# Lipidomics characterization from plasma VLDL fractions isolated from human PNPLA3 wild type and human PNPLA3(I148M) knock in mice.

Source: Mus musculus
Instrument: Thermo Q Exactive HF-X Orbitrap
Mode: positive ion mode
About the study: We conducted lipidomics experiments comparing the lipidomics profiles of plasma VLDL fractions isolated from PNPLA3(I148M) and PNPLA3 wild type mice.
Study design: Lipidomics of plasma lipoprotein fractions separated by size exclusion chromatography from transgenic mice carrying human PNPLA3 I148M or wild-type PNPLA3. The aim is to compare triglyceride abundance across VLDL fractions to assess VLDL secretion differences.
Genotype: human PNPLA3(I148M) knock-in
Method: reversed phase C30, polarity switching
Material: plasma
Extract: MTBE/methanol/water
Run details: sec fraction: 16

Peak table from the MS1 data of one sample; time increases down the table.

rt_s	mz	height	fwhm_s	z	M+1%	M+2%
1479	232.1654	1.6e5	9	-	-	-
1480	1007.8644	4.2e5	145	-	-	-
1480	378.3212	1.9e5	6	-	-	-
1480	294.1550	1.8e5	24	-	-	-
1480	549.5376	1.7e5	22	-	-	-
1480	765.7195	1.6e5	34	-	-	-
1480	669.6283	1.4e5	17	-	-	-
1480	307.2126	1.2e5	8	-	-	-
1480	349.2826	1.1e5	6	-	-	-
1480	336.2016	1.1e5	6	-	-	-
1481	294.2279	1.2e5	8	-	-	-
1482	986.8904	3.7e5	147	-	-	-
1482	341.1934	1.8e5	12	-	-	-
1482	859.7617	1.5e5	13	-	-	-
1482	321.2032	1.5e5	13	-	-	-
1482	245.1608	1.3e5	18	-	-	-
1482	327.2019	1.1e5	17	-	-	-
1483	518.2599	2.1e5	50	-	-	-
1483	279.1575	1.6e5	11	-	-	-
1483	323.2187	1.3e5	9	-	-	-
1483	273.1312	1.3e5	7	-	-	-
1483	680.5788	4.3e5	144	-	-	-
1483	990.8658	2.4e5	143	-	-	-
1483	1070.0585	2.4e5	183	-	-	-
1483	213.1710	2.2e5	42	-	-	-
1483	735.6380	2.0e5	96	-	-	-
1483	335.9781	1.5e5	17	-	-	-
1483	447.3448	1.3e5	14	-	-	-
1484	266.1475	2.1e5	82	-	-	-
1484	361.2326	1.7e5	6	-	-	-
1484	281.2335	1.6e5	11	-	-	-
1484	357.1882	1.5e5	11	-	-	-
1484	219.1241	1.5e5	5	-	-	-
1484	339.2504	1.2e5	16	-	-	-
1484	249.1461	1.1e5	9	-	-	-
1485	283.2243	3.4e5	147	-	-	-
1485	275.1466	1.8e5	40	-	-	-
1485	235.1914	1.7e5	17	-	-	-
1485	791.6903	1.4e5	17	-	-	-
1485	224.1500	1.4e5	15	-	-	-
1485	214.2165	1.3e5	5	-	-	-
1485	801.4951	1.2e5	8	-	-	-
1486	407.3347	1.9e5	12	-	-	-
1486	309.1535	1.4e5	21	-	-	-
1486	1154.1529	1.4e5	10	-	-	-
1486	295.1513	1.4e5	15	-	-	-
1487	252.1451	1.7e5	26	-	-	-
1488	354.2848	1.4e5	11	-	-	-
1488	203.1503	1.4e5	10	-	-	-
1488	293.1969	1.3e5	20	-	-	-
1489	469.3932	1.8e5	57	-	-	-
1489	341.1567	1.8e5	36	-	-	-
1489	769.6927	1.8e5	11	-	-	-
1489	257.1142	1.5e5	30	-	-	-
1489	533.5406	1.4e5	8	-	-	-
1490	291.2537	1.8e5	21	-	-	-
1490	263.1114	1.5e5	27	-	-	-
1490	453.3981	1.4e5	10	-	-	-
1490	222.1713	1.4e5	5	-	-	-
1490	475.3933	1.3e5	11	-	-	-
1490	751.6329	2.7e5	144	-	-	-
1491	350.2663	4.1e5	145	-	-	-
1491	761.6710	2.9e5	71	-	-	-
1491	452.3582	2.1e5	98	-	-	-
1491	1071.0615	2.0e5	33	-	-	-
1491	830.7101	1.9e5	73	-	-	-
1491	429.3186	1.8e5	19	-	-	-
1491	225.2072	1.7e5	8	-	-	-
1491	466.3753	1.5e5	14	-	-	-
1491	278.2689	1.5e5	28	-	-	-
1491	321.1661	1.4e5	10	-	-	-
1492	685.4362	3.9e5	145	-	-	-
1492	231.1201	2.2e5	147	-	-	-
1492	340.3322	2.1e5	213	-	-	-
1492	757.6928	1.5e5	18	-	-	-
1492	875.7542	1.3e5	6	-	-	-
1493	746.6606	2.0e5	41	-	-	-
1493	214.1801	2.0e5	43	-	-	-
1493	204.1239	1.8e5	34	-	-	-
1493	740.7000	1.2e5	4	-	-	-
1493	256.2271	1.2e5	7	-	-	-
1494	365.1550	1.6e5	18	-	-	-
1494	311.2076	1.6e5	21	-	-	-
1494	549.4818	1.4e5	10	-	-	-
1494	321.2391	1.2e5	5	-	-	-
1495	989.8627	3.5e5	144	-	-	-
1495	343.2241	2.5e5	150	-	-	-
1495	787.6874	2.4e5	91	-	-	-
1495	327.1776	2.3e5	123	-	-	-
1495	1043.0304	1.7e5	16	-	-	-
1495	215.1389	1.4e5	13	-	-	-
1496	669.6283	1.7e5	7	-	-	-
1496	993.0681	1.7e5	26	-	-	-
1497	706.6428	1.6e5	23	-	-	-
1497	211.1440	1.3e5	7	-	-	-
1498	213.1097	4.5e5	154	-	-	-
1498	409.3121	3.8e5	146	-	-	-
1498	364.3052	1.7e5	11	-	-	-
1498	252.1084	1.6e5	24	-	-	-
1498	264.1809	1.6e5	11	-	-	-
1499	313.1167	3.3e5	234	-	-	-
1499	369.3490	1.5e5	11	-	-	-
1499	801.4943	1.2e5	7	-	-	-
1500	341.2297	1.7e5	54	-	-	-
1500	252.1452	1.3e5	7	-	-	-
1500	222.1713	1.3e5	18	-	-	-
1501	265.1269	2.3e5	146	-	-	-
1501	658.5105	2.2e5	147	-	-	-
1501	420.3319	2.1e5	26	-	-	-
1501	542.4264	2.1e5	17	-	-	-
1501	1049.1305	1.5e5	6	-	-	-
1501	765.7193	1.4e5	10	-	-	-
1501	295.1511	1.4e5	7	-	-	-
1501	280.2572	1.3e5	7	-	-	-
1501	1071.9383	1.3e5	8	-	-	-
1502	1127.1237	1.5e5	26	-	-	-
1502	335.2187	1.5e5	18	-	-	-
1503	301.1262	1.9e5	49	-	-	-
1503	408.3321	1.8e5	44	-	-	-
1503	667.6625	1.7e5	72	-	-	-
1503	442.3297	1.5e5	6	-	-	-
1503	286.1341	1.2e5	5	-	-	-
1504	331.1124	4.4e5	262	-	-	-
1504	204.1595	2.0e5	147	-	-	-
1504	440.3138	1.7e5	26	-	-	-
1504	332.1487	1.7e5	28	-	-	-
1504	392.3364	1.6e5	8	-	-	-
1504	686.6552	1.5e5	18	-	-	-
1504	430.3641	1.3e5	8	-	-	-
1504	238.1913	1.3e5	5	-	-	-
1504	335.9781	1.2e5	13	-	-	-
1504	267.0977	1.2e5	10	-	-	-
1505	309.1305	2.6e5	151	-	-	-
1505	740.5774	2.5e5	20	-	-	-
1505	419.3149	2.0e5	30	-	-	-
1505	321.2643	1.8e5	8	-	-	-
1505	453.3981	1.5e5	21	-	-	-
1505	321.2033	1.5e5	5	-	-	-
1505	293.1969	1.4e5	11	-	-	-
1505	296.1332	1.3e5	8	-	-	-
1505	327.3003	1.3e5	9	-	-	-
1505	269.0646	3.6e5	214	-	-	-
1505	227.1001	3.5e5	146	-	-	-
1505	547.2886	1.8e5	44	-	-	-
1505	257.1143	1.5e5	5	-	-	-
1505	361.2327	1.4e5	8	-	-	-
1506	273.1311	1.8e5	28	-	-	-
1506	322.2716	1.4e5	9	-	-	-
1507	1021.0993	1.7e5	7	-	-	-
1507	815.7165	1.4e5	10	-	-	-
1507	365.2293	1.3e5	9	-	-	-
1507	230.1014	1.2e5	11	-	-	-
1507	211.0967	1.2e5	8	-	-	-
1509	343.2344	1.5e5	10	-	-	-
1509	743.6783	1.4e5	10	-	-	-
1509	689.6438	1.4e5	7	-	-	-
1509	1043.0301	1.3e5	8	-	-	-
1509	295.1378	1.2e5	6	-	-	-
1510	425.2872	2.4e5	145	-	-	-
1510	381.3404	1.9e5	24	-	-	-
1510	245.1607	1.7e5	7	-	-	-
1510	740.7010	1.5e5	10	-	-	-
1510	325.2597	1.4e5	12	-	-	-
1510	245.1361	1.4e5	11	-	-	-
1511	746.6603	1.9e5	16	-	-	-
1512	286.2375	2.1e5	63	-	-	-
1512	229.1048	1.6e5	8	-	-	-
1512	499.4035	1.4e5	6	-	-	-
1512	757.6928	1.4e5	9	-	-	-
1512	378.3209	1.9e5	20	-	-	-
1513	257.1359	2.4e5	37	-	-	-
1513	524.3673	2.0e5	32	-	-	-
1513	466.3753	1.5e5	8	-	-	-
1513	212.1396	1.4e5	11	-	-	-
1513	201.1234	1.3e5	11	-	-	-
1513	288.2532	1.2e5	4	-	-	-
1514	311.2556	2.2e5	87	-	-	-
1514	210.0850	1.8e5	37	-	-	-
1514	339.2503	1.6e5	16	-	-	-
1514	224.8203	1.6e5	4	-	-	-
1514	232.1655	1.4e5	8	-	-	-
1514	266.2228	1.3e5	6	-	-	-
1515	270.1424	2.3e5	150	-	-	-
1517	457.2771	2.9e5	19	-	-	-
1517	248.1119	2.8e5	20	-	-	-
1517	469.3930	1.6e5	17	-	-	-
1517	210.0984	1.6e5	9	-	-	-
1518	385.2924	3.9e5	14	-	-	-
1518	276.1567	3.5e5	12	-	-	-
1518	369.2977	2.8e5	152	-	-	-
1518	281.1594	2.5e5	27	-	-	-
1518	341.1116	2.5e5	203	-	-	-
1518	251.1251	2.3e5	38	-	-	-
1518	316.1728	2.2e5	3	-	-	-
1518	320.1463	2.1e5	14	-	-	-
1518	261.1962	1.8e5	3	-	-	-
1518	432.2805	1.8e5	18	-	-	-
1519	443.3343	4.0e5	67	-	-	-
1519	282.1174	2.9e5	191	-	-	-
1519	241.0696	2.7e5	17	-	-	-
1519	347.1936	2.4e5	12	-	-	-
1519	413.3236	2.0e5	53	-	-	-
1519	243.1452	4.1e5	189	-	-	-
1519	258.1560	3.6e5	9	-	-	-
1519	249.1335	3.1e5	13	-	-	-
1519	212.1757	2.5e5	58	-	-	-
1519	330.1881	2.5e5	8	-	-	-
1519	243.0912	2.3e5	15	-	-	-
1519	204.1240	2.0e5	14	-	-	-
1520	235.1186	4.1e5	12	-	-	-
1520	240.1079	4.0e5	8	-	-	-
1520	274.1507	3.8e5	9	-	-	-
1520	224.1758	3.7e5	177	-	-	-
1520	231.1350	3.7e5	35	-	-	-
1520	255.1450	3.4e5	9	-	-	-
1520	277.2022	3.3e5	23	-	-	-
1520	296.1335	2.9e5	8	-	-	-
1520	307.2127	2.9e5	11	-	-	-
1520	271.1763	2.8e5	16	-	-	-
1520	210.1601	2.7e5	94	-	-	-
1520	387.2103	2.6e5	6	-	-	-
1520	311.2077	2.3e5	15	-	-	-
1520	305.1572	2.2e5	31	-	-	-
1520	220.1192	2.2e5	19	-	-	-
1520	257.0704	2.0e5	10	-	-	-
1520	247.0778	2.0e5	4	-	-	-
1520	222.1713	1.9e5	6	-	-	-
1521	430.9136	4.7e5	4	-	-	-
1521	277.1403	4.7e5	29	-	-	-
1521	367.2451	4.6e5	15	-	-	-
1521	279.1815	4.3e5	20	-	-	-
1521	244.1403	3.7e5	11	-	-	-
1521	329.1567	3.7e5	12	-	-	-
1521	280.1764	3.5e5	17	-	-	-
1521	212.1143	3.5e5	6	-	-	-
1521	305.1969	3.4e5	8	-	-	-
1521	218.1263	3.2e5	5	-	-	-
1521	267.1564	3.2e5	22	-	-	-
1521	256.1402	3.1e5	7	-	-	-
1521	267.1441	3.1e5	8	-	-	-
1521	369.2244	2.8e5	9	-	-	-
1521	297.1919	2.6e5	17	-	-	-
1521	335.1442	2.6e5	12	-	-	-
1521	282.1922	2.6e5	23	-	-	-
1521	280.1390	2.4e5	8	-	-	-
1521	331.2092	2.4e5	121	-	-	-
1521	322.1621	2.3e5	11	-	-	-
1521	276.1452	2.3e5	4	-	-	-
1521	242.1247	2.3e5	7	-	-	-
1521	265.1407	2.2e5	23	-	-	-
1521	252.1086	2.2e5	8	-	-	-
1521	379.2451	2.1e5	12	-	-	-
1521	427.2047	2.0e5	6	-	-	-
1521	263.2230	2.0e5	4	-	-	-
1522	413.2260	4.8e5	7	-	-	-
1522	222.1350	4.7e5	14	-	-	-
1522	254.1243	4.6e5	23	-	-	-
1522	295.2129	4.5e5	15	-	-	-
1522	248.1506	4.5e5	5	-	-	-
1522	272.9442	4.5e5	6	-	-	-
1522	365.1924	4.4e5	7	-	-	-
1522	425.2255	4.4e5	6	-	-	-
1522	441.2201	4.2e5	8	-	-	-
1522	439.2045	4.2e5	6	-	-	-
1522	368.2034	3.9e5	8	-	-	-
1522	295.9565	3.9e5	8	-	-	-
1522	395.2152	3.9e5	7	-	-	-
1522	382.1829	3.8e5	7	-	-	-
1522	228.1456	3.7e5	29	-	-	-
1522	399.2101	3.7e5	6	-	-	-
1522	219.1604	3.6e5	15	-	-	-
1522	307.1762	3.5e5	7	-	-	-
1522	381.2241	3.5e5	7	-	-	-
1522	277.1658	3.5e5	7	-	-	-
1522	324.1775	3.4e5	11	-	-	-
1522	278.1974	3.4e5	7	-	-	-
1522	293.1971	3.4e5	15	-	-	-
1522	210.1349	3.4e5	9	-	-	-
1522	401.2260	3.3e5	8	-	-	-
1522	295.1510	3.2e5	10	-	-	-
1522	250.1295	3.0e5	10	-	-	-
1522	335.1821	3.0e5	9	-	-	-
1522	217.1197	3.0e5	19	-	-	-
1522	262.1295	3.0e5	7	-	-	-
1522	357.1877	2.9e5	9	-	-	-
1522	372.1989	2.9e5	6	-	-	-
1522	232.1202	2.8e5	10	-	-	-
1522	451.2032	2.8e5	4	-	-	-
1522	383.2153	2.6e5	7	-	-	-
1522	336.1774	2.6e5	9	-	-	-
1522	272.1351	2.5e5	6	-	-	-
1522	366.1882	2.4e5	6	-	-	-
1522	397.2308	2.4e5	7	-	-	-
1522	342.1878	2.2e5	10	-	-	-
1522	391.2447	2.2e5	6	-	-	-
1522	279.1438	2.2e5	59	-	-	-
1522	317.1934	2.1e5	37	-	-	-
1522	377.2291	2.1e5	7	-	-	-
1522	307.2490	2.1e5	232	-	-	-
1522	291.1813	2.1e5	12	-	-	-
1522	289.2384	2.1e5	14	-	-	-
1522	245.1071	2.1e5	31	-	-	-
1522	297.2285	1.9e5	10	-	-	-
1523	443.2364	4.7e5	5	-	-	-
1523	220.9345	4.5e5	6	-	-	-
1523	269.1971	4.5e5	27	-	-	-
1523	279.1562	4.3e5	10	-	-	-
1523	345.2396	4.2e5	10	-	-	-
1523	307.1500	4.2e5	8	-	-	-
1523	247.1553	3.8e5	12	-	-	-
1523	321.2395	3.7e5	30	-	-	-
1523	365.2293	3.6e5	12	-	-	-
1523	354.1877	3.5e5	5	-	-	-
1523	423.2091	3.4e5	4	-	-	-
1523	266.1236	3.4e5	11	-	-	-
1523	338.1930	3.4e5	7	-	-	-
1523	213.2073	3.4e5	12	-	-	-
1523	263.1491	3.3e5	101	-	-	-
1523	363.2134	3.3e5	12	-	-	-
1523	411.2102	3.3e5	8	-	-	-
1523	249.2073	3.2e5	10	-	-	-
1523	392.9937	3.2e5	7	-	-	-
1523	348.1773	3.1e5	6	-	-	-
1523	363.2501	3.1e5	14	-	-	-
1523	393.1990	3.0e5	7	-	-	-
1523	308.1825	3.0e5	9	-	-	-
1523	387.3229	3.0e5	12	-	-	-
1523	469.2517	3.0e5	5	-	-	-
1523	349.2095	2.8e5	7	-	-	-
1523	265.1319	2.7e5	4	-	-	-
1523	205.1084	2.7e5	10	-	-	-
1523	350.1933	2.6e5	8	-	-	-
1523	201.1711	2.6e5	28	-	-	-
1523	451.2410	2.6e5	3	-	-	-
1523	283.1512	2.5e5	12	-	-	-
1523	322.1982	2.4e5	13	-	-	-
1523	417.2204	2.4e5	3	-	-	-
1523	465.2188	2.4e5	4	-	-	-
1523	232.1545	2.4e5	248	-	-	-
1523	303.2540	2.4e5	17	-	-	-
1523	225.2072	2.3e5	8	-	-	-
1523	303.1926	2.2e5	11	-	-	-
1523	368.1670	2.2e5	5	-	-	-
1523	362.1928	2.1e5	8	-	-	-
1523	393.2358	2.1e5	8	-	-	-
1523	276.1816	2.1e5	22	-	-	-
1523	284.1715	2.0e5	9	-	-	-
1523	289.2020	1.9e5	17	-	-	-
1523	275.1863	1.8e5	18	-	-	-
1523	321.2646	1.8e5	11	-	-	-
1523	417.3334	1.8e5	9	-	-	-
1523	262.1658	1.7e5	26	-	-	-
1524	229.1659	4.6e5	27	-	-	-
1524	356.2034	4.3e5	7	-	-	-
1524	236.1506	3.9e5	10	-	-	-
1524	261.1709	3.7e5	13	-	-	-
1524	381.2358	3.5e5	8	-	-	-
1524	349.1980	3.5e5	6	-	-	-
1524	233.1760	3.3e5	12	-	-	-
1524	333.2031	3.2e5	12	-	-	-
1524	403.3179	2.9e5	15	-	-	-
1524	439.2412	2.9e5	9	-	-	-
1524	247.1917	2.8e5	11	-	-	-
1524	277.1769	2.7e5	17	-	-	-
1524	421.2302	2.6e5	5	-	-	-
1524	204.9570	2.5e5	4	-	-	-
1524	377.2044	2.5e5	10	-	-	-
1524	266.1610	2.3e5	13	-	-	-
1524	296.2077	2.3e5	11	-	-	-
1524	381.2605	2.2e5	16	-	-	-
1524	245.1608	2.0e5	25	-	-	-
1525	291.1559	4.7e5	11	-	-	-
1525	351.2500	4.4e5	15	-	-	-
1525	409.2309	4.3e5	7	-	-	-
1525	242.1723	4.0e5	11	-	-	-
1525	289.1160	3.9e5	18	-	-	-
1525	307.2239	3.5e5	11	-	-	-
1525	319.1876	3.5e5	9	-	-	-
1525	237.2073	3.3e5	35	-	-	-
1525	309.2395	3.2e5	27	-	-	-
1525	467.2361	3.1e5	7	-	-	-
1525	412.3183	3.0e5	12	-	-	-
1525	264.1816	2.9e5	20	-	-	-
1525	347.2187	2.8e5	12	-	-	-
1525	205.0748	2.8e5	10	-	-	-
1525	333.1659	2.6e5	9	-	-	-
1525	243.0193	2.4e5	15	-	-	-
1525	233.1396	2.4e5	15	-	-	-
1525	285.1920	2.4e5	16	-	-	-
1525	366.2247	2.2e5	8	-	-	-
1525	268.2130	2.1e5	13	-	-	-
1525	217.1658	2.1e5	20	-	-	-
1525	292.2129	2.0e5	9	-	-	-
1525	283.0801	2.0e5	10	-	-	-
1526	331.2237	4.3e5	17	-	-	-
1526	280.0965	4.2e5	67	-	-	-
1526	352.2086	3.6e5	7	-	-	-
1526	256.0870	3.4e5	6	-	-	-
1526	240.1822	3.4e5	23	-	-	-
1526	305.1717	3.3e5	14	-	-	-
